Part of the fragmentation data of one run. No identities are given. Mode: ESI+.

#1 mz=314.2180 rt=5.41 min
175.064[999]
188.072[851]
186.057[496]
147.071[419]
202.084[361]
146.053[354]
176.065[342]
189.071[297]
174.055[290]
193.044[226]
296.360[219]
268.199[187]
299.172[181]
312.224[181]
181.085[174]
128.052[148]
212.063[142]
191.145[135]
254.160[129]
270.197[122]

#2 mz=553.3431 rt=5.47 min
553.338[999]
407.276[629]
211.130[595]
357.192[588]
408.272[350]
383.209[108]
286.196[86]
459.244[86]
359.190[76]
487.998[76]
120.045[69]
159.076[66]
297.246[64]
169.035[59]
221.077[56]
289.136[56]
329.126[56]
291.178[51]
293.259[51]
228.108[49]
267.105[49]
298.115[47]

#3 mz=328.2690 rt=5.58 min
326.249[999]
159.068[647]
172.075[327]
184.077[273]
160.074[220]
185.083[207]
200.068[122]
221.105[119]
256.196[119]
271.129[110]
229.104[100]
245.116[94]
179.032[91]
201.115[88]
133.099[85]
236.099[85]
169.101[82]
164.082[79]
165.088[75]
177.007[75]
188.064[75]
228.136[72]

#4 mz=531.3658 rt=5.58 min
153.128[999]
171.137[662]
179.142[516]
137.132[400]
135.116[393]
161.132[392]
155.146[151]
97.063[124]
199.168[121]
95.084[116]
133.099[111]
163.149[108]
81.070[106]
111.118[101]
181.159[92]
93.070[87]
119.093[85]
162.133[76]
107.085[64]
109.101[62]
531.369[55]
83.084[53]

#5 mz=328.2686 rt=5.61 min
328.264[999]
326.252[599]
184.075[206]
159.067[116]
186.089[113]
185.081[96]
180.074[64]
127.016[57]
172.065[51]
167.035[47]
174.060[45]
227.107[45]
245.073[45]
198.095[42]
145.049[40]
110.983[37]
209.084[37]
203.054[36]
221.098[36]
233.073[36]
326.356[36]
160.074[34]

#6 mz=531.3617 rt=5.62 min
153.128[999]
135.117[428]
171.140[424]
179.143[403]
181.159[396]
161.132[305]
199.167[285]
163.148[181]
154.132[175]
182.157[170]
95.086[149]
138.132[147]
109.105[141]
137.136[119]
162.137[119]
125.098[98]
180.147[89]
136.122[79]
270.197[79]
83.085[77]
111.078[75]
155.173[72]

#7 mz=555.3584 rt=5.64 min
555.352[999]
211.133[507]
357.192[427]
407.275[381]
553.330[335]
409.298[284]
237.145[262]
408.277[189]
383.207[162]
385.227[138]
137.130[119]
239.169[116]
410.313[99]
358.191[85]
233.121[80]
372.269[80]
173.086[75]
297.136[75]
465.259[73]
212.137[68]
197.130[65]
203.090[65]

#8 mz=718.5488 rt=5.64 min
577.513[999]
578.528[510]
265.254[276]
315.100[252]
95.084[224]
282.277[180]
171.138[139]
181.162[136]
308.296[126]
83.084[111]
317.106[98]
96.089[88]
239.247[85]
191.180[82]
149.130[80]
283.270[77]
109.104[72]
313.281[72]
715.435[72]
161.132[70]
240.171[70]
423.306[67]

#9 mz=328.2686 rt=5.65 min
328.265[999]
326.248[852]
184.075[321]
159.073[178]
185.083[156]
172.076[140]
198.089[129]
186.097[94]
158.056[76]
151.075[69]
192.018[69]
211.093[69]
290.145[67]
87.082[65]
167.079[60]
269.108[60]
173.097[58]
168.083[54]
187.077[54]
229.158[54]
312.909[51]
287.102[49]

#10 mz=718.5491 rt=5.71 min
577.515[999]
578.515[454]
265.249[204]
95.084[154]
314.275[96]
221.228[94]
308.297[89]
85.042[86]
113.099[84]
579.519[84]
109.101[82]
121.109[82]
152.103[79]
576.492[74]
575.513[72]
97.104[70]
316.290[67]
219.213[65]
282.273[65]
419.298[62]
339.311[60]
99.118[58]

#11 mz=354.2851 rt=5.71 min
354.282[999]
172.079[264]
159.069[167]
146.056[81]
185.082[81]
107.083[67]
186.090[63]
173.078[61]
228.136[61]
203.018[59]
352.264[59]
263.119[57]
212.109[51]
160.082[49]
285.205[49]
311.299[49]
284.172[39]

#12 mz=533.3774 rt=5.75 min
153.128[999]
181.158[732]
171.138[663]
163.150[580]
199.169[538]
135.117[213]
154.134[143]
107.085[84]
93.070[63]
164.157[61]
183.047[61]
139.113[60]
288.985[56]
115.079[54]
187.775[54]
311.238[54]
98.067[53]
83.051[51]
144.106[51]
172.133[49]
97.073[47]
99.080[47]

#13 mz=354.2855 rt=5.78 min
159.070[999]
172.077[924]
352.276[601]
123.116[322]
188.108[322]
173.082[279]
184.073[258]
199.104[258]
214.128[236]
222.995[236]
228.146[236]
186.085[226]
271.204[226]

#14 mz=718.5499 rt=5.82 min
577.518[999]
578.516[487]
265.250[194]
239.234[141]
308.296[126]
282.279[114]
111.118[85]
481.304[70]
95.080[68]
159.108[68]
216.064[56]
385.195[53]
340.286[51]
579.522[51]
594.351[51]
153.127[46]
557.370[46]
339.289[44]

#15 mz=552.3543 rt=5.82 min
409.291[999]
357.187[944]
199.168[337]
239.162[299]
169.051[209]
153.122[206]
163.143[190]
211.131[161]
187.065[147]
349.174[126]
385.223[109]
461.281[97]
202.020[93]
483.124[78]
171.138[74]
212.140[74]
379.288[74]
365.231[71]
135.115[69]
286.180[69]
185.008[66]
252.091[66]

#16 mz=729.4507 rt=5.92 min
315.106[999]
437.320[926]
583.380[318]
531.277[287]
438.333[176]
239.157[167]
584.390[132]
333.103[120]
184.142[104]
385.213[104]
353.265[101]
107.962[98]
187.060[98]
212.164[98]
577.532[98]
80.022[95]
151.067[85]
183.175[79]
509.763[79]
565.267[69]
169.040[66]
316.119[66]

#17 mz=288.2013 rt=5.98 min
175.063[999]
286.178[769]
186.058[673]
188.072[454]
187.057[257]
160.073[116]
134.064[99]
146.060[96]
200.073[89]
174.060[79]
176.064[74]
172.072[72]
173.086[67]
201.075[67]
147.059[64]
159.067[64]
132.071[62]
202.083[62]
244.138[57]
130.073[54]
184.073[52]

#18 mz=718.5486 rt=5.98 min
577.517[999]
578.522[413]
579.523[137]
239.234[127]
313.270[100]
247.245[93]
265.249[69]
308.296[67]
183.177[62]
580.522[54]
282.276[49]
339.282[49]
221.226[46]
97.101[42]
107.083[41]
289.971[41]
238.219[40]
240.220[40]
150.128[38]
266.239[38]
152.150[37]
321.274[37]

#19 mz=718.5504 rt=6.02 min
577.517[999]
578.531[226]
282.277[118]
339.287[113]
121.102[87]
239.238[84]
308.290[52]
579.535[50]
313.282[49]
165.166[48]
265.253[48]
307.073[48]
123.116[45]
197.041[44]
85.103[43]
155.025[42]
109.102[40]
261.147[40]
240.244[38]
97.104[36]
177.160[36]
245.016[36]

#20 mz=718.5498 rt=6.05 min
577.521[999]
578.524[244]
282.281[101]
339.296[93]
265.258[85]
579.526[85]
313.273[81]
239.231[58]
85.095[57]
97.101[51]
141.165[50]
137.130[47]
127.152[45]
123.117[42]
165.162[42]
286.121[41]
121.101[40]
109.097[39]
82.945[36]
112.081[36]
195.158[35]
386.071[35]

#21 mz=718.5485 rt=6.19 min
577.519[999]
578.527[265]
339.287[132]
265.258[114]
282.281[92]
313.277[85]
239.232[70]
123.124[64]
247.242[44]
121.105[41]
579.526[39]
223.062[38]
354.014[38]
83.085[37]
85.094[35]
177.169[35]
314.208[35]
219.063[34]
673.498[34]
81.041[33]
109.105[33]
283.292[32]

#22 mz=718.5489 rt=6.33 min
577.516[999]
578.523[390]
282.281[159]
95.086[102]
239.241[96]
339.284[94]
265.249[85]
308.291[56]
313.272[54]
109.103[53]
266.262[47]
111.114[36]
240.246[36]
121.095[34]
97.098[31]
81.072[31]
83.085[31]
237.218[30]
263.109[30]
314.279[28]
67.054[27]
283.303[27]

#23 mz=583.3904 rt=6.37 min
437.318[999]
239.163[357]
385.212[277]
312.211[160]
413.255[160]
109.105[152]
422.289[144]
247.056[140]
268.199[140]
357.173[136]
240.171[132]
189.079[124]
286.183[124]
326.172[120]
173.053[116]
212.090[116]
123.109[112]
187.060[112]
369.342[108]
298.852[104]
566.404[104]
270.186[100]

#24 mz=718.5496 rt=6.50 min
577.520[999]
578.523[320]
239.240[141]
282.281[134]
339.290[121]
579.522[91]
308.296[83]
265.254[80]
95.087[78]
313.273[64]
97.099[57]
83.086[44]
96.089[38]
149.131[33]
240.244[30]
81.070[29]
165.160[29]
93.071[29]
109.106[28]
480.313[26]
99.118[20]
135.115[20]

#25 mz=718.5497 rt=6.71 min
577.522[999]
578.517[393]
579.514[152]
282.273[104]
313.277[100]
239.239[86]
125.132[82]
575.497[82]
339.290[81]
265.250[72]
576.511[63]
308.296[52]
247.244[50]
675.276[50]
83.085[47]
677.888[40]
81.064[37]
547.586[37]
120.962[36]
96.089[32]
95.086[30]
165.147[30]

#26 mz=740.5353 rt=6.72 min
164.006[999]
120.969[300]
577.523[248]
599.498[195]
575.497[180]
600.520[173]
698.466[120]
223.100[98]
339.287[98]
381.301[98]
177.033[94]
484.259[90]
578.538[90]
120.059[86]
286.174[79]
738.488[79]
165.015[71]
699.516[71]
308.285[60]
697.495[53]

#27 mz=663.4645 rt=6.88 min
495.264[999]
551.326[610]
439.204[564]
383.140[297]
496.264[221]
607.391[203]
552.325[191]
608.391[134]
384.146[128]
327.083[109]
609.383[68]
435.382[51]
497.274[51]
441.230[48]
610.396[43]
553.332[42]
383.869[41]
252.043[40]
328.088[37]
329.078[36]
333.976[36]
406.215[35]

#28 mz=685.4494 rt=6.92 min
497.268[999]
664.575[999]
608.401[764]
440.211[725]
642.900[705]
496.259[685]
623.859[627]
288.172[607]
441.234[607]
515.203[588]
553.393[588]
87.046[568]
549.480[548]
552.334[548]

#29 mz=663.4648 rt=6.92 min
495.263[999]
551.326[609]
439.199[498]
383.141[265]
607.386[209]
496.267[195]
552.330[163]
440.211[107]
608.391[92]
327.076[63]
384.140[52]
307.110[50]
497.275[31]
609.391[28]
553.325[23]
385.143[21]
97.097[20]
423.376[20]
554.336[19]
289.006[17]
306.998[17]
328.073[17]

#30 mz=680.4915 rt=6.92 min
495.261[999]
607.388[846]
551.327[815]
439.203[467]
664.456[335]
608.396[332]
663.446[317]
496.264[285]
552.325[228]
383.139[171]
384.150[153]
440.210[119]
610.374[117]
497.265[112]
455.058[83]
327.085[80]
363.186[78]
283.280[70]
307.110[70]
339.356[67]
441.200[65]
554.542[60]

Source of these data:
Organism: Pseudomonas aeruginosa
Mass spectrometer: microTOF LC
Run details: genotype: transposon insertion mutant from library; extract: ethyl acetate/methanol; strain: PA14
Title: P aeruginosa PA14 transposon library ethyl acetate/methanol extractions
